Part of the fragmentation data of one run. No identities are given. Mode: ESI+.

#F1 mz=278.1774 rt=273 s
91.0235 : 0.349
105.0416 : 0.777
115.0282 : 0.141
117.0440 : 0.564
129.0441 : 0.281
155.0631 : 0.304
178.0594 : 0.225
179.0647 : 0.366
191.0658 : 1.000
192.0725 : 0.176
193.0809 : 0.195
203.0676 : 0.318
204.0742 : 0.267
205.0826 : 0.503
218.0912 : 0.667
233.1174 : 0.633
234.1191 : 0.141
278.1760 : 0.262

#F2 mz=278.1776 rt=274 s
84.0500 : 0.165
91.0249 : 0.482
105.0416 : 0.617
115.0269 : 0.206
117.0440 : 0.582
129.0435 : 0.345
155.0639 : 0.464
178.0585 : 0.409
179.0634 : 0.505
191.0653 : 1.000
192.0722 : 0.287
203.0669 : 0.344
204.0746 : 0.452
205.0838 : 0.655
218.0914 : 0.637
219.0948 : 0.176
233.1160 : 0.748
278.1777 : 0.276

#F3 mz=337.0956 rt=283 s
116.9620 : 0.243
130.9785 : 0.329
148.9914 : 0.195
308.0751 : 1.000
309.0802 : 0.293

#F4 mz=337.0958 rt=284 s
130.9762 : 0.642
308.0768 : 1.000

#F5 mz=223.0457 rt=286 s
98.9466 : 0.050
130.9774 : 0.104
132.9914 : 0.053
148.9889 : 0.072
151.0016 : 0.112
152.0037 : 0.039
169.0116 : 0.056
182.9724 : 0.038
184.1003 : 0.044
190.9820 : 0.567
191.9826 : 0.121
196.9566 : 0.084
198.9696 : 0.043
207.0130 : 0.504
208.0152 : 0.065
208.9942 : 1.000
209.9945 : 0.076

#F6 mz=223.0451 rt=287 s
73.0153 : 0.101
130.9776 : 0.090
151.0006 : 0.115
169.0144 : 0.268
190.9821 : 0.734
191.9848 : 0.104
207.0152 : 0.388
208.9926 : 1.000
209.9943 : 0.159

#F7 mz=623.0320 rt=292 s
269.9231 : 0.048
287.9343 : 0.053
289.9315 : 0.091
290.9164 : 0.062
331.9435 : 0.146
351.9510 : 0.104
353.9459 : 0.050
393.9632 : 0.244
413.9709 : 0.164
415.9656 : 0.130
455.9831 : 0.211
457.9788 : 0.074
475.9893 : 0.261
477.9851 : 0.400
540.0040 : 1.000
541.0063 : 0.107
558.0157 : 0.329
623.0312 : 0.973

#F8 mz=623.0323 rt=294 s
269.9237 : 0.059
289.9307 : 0.096
291.9272 : 0.054
331.9437 : 0.154
333.9406 : 0.054
351.9516 : 0.103
373.9572 : 0.053
393.9631 : 0.268
413.9701 : 0.165
415.9665 : 0.163
455.9832 : 0.230
457.9799 : 0.070
475.9900 : 0.243
477.9852 : 0.420
540.0038 : 1.000
541.0073 : 0.104
558.0157 : 0.358
623.0317 : 0.934

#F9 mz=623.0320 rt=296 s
125.9657 : 0.054
269.9243 : 0.048
289.9311 : 0.078
290.9149 : 0.049
331.9442 : 0.136
333.9406 : 0.050
351.9521 : 0.100
393.9633 : 0.250
413.9696 : 0.168
415.9669 : 0.138
455.9825 : 0.221
457.9790 : 0.055
475.9897 : 0.227
477.9857 : 0.376
540.0040 : 1.000
541.0063 : 0.111
558.0150 : 0.325
623.0316 : 0.929

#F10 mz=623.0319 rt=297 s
125.9661 : 0.054
269.9235 : 0.068
287.9361 : 0.053
289.9317 : 0.083
290.9156 : 0.061
331.9440 : 0.134
351.9521 : 0.106
393.9638 : 0.270
413.9706 : 0.154
415.9654 : 0.132
455.9822 : 0.196
457.9803 : 0.070
475.9891 : 0.215
477.9857 : 0.391
540.0042 : 1.000
541.0057 : 0.107
558.0146 : 0.330
623.0317 : 0.905

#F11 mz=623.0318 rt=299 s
125.9661 : 0.058
289.9305 : 0.091
290.9151 : 0.056
331.9433 : 0.149
351.9521 : 0.100
353.9472 : 0.059
373.9560 : 0.057
393.9636 : 0.273
413.9706 : 0.147
415.9667 : 0.133
455.9814 : 0.220
457.9769 : 0.068
475.9886 : 0.252
477.9857 : 0.416
540.0038 : 0.987
541.0068 : 0.109
558.0150 : 0.337
623.0318 : 1.000

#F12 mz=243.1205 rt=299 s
70.0351 : 0.053
98.0326 : 0.046
98.9465 : 1.000
116.9596 : 0.310
120.0541 : 0.288
134.9715 : 0.079
148.0604 : 0.052
154.0523 : 0.131
172.0890 : 0.062

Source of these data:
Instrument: impact HD
Preparation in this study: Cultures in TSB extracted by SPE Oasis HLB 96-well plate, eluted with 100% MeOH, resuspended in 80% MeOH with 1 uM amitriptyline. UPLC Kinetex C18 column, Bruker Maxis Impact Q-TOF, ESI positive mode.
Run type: pooled QC
Data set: Human Skin Microbiome Isolates
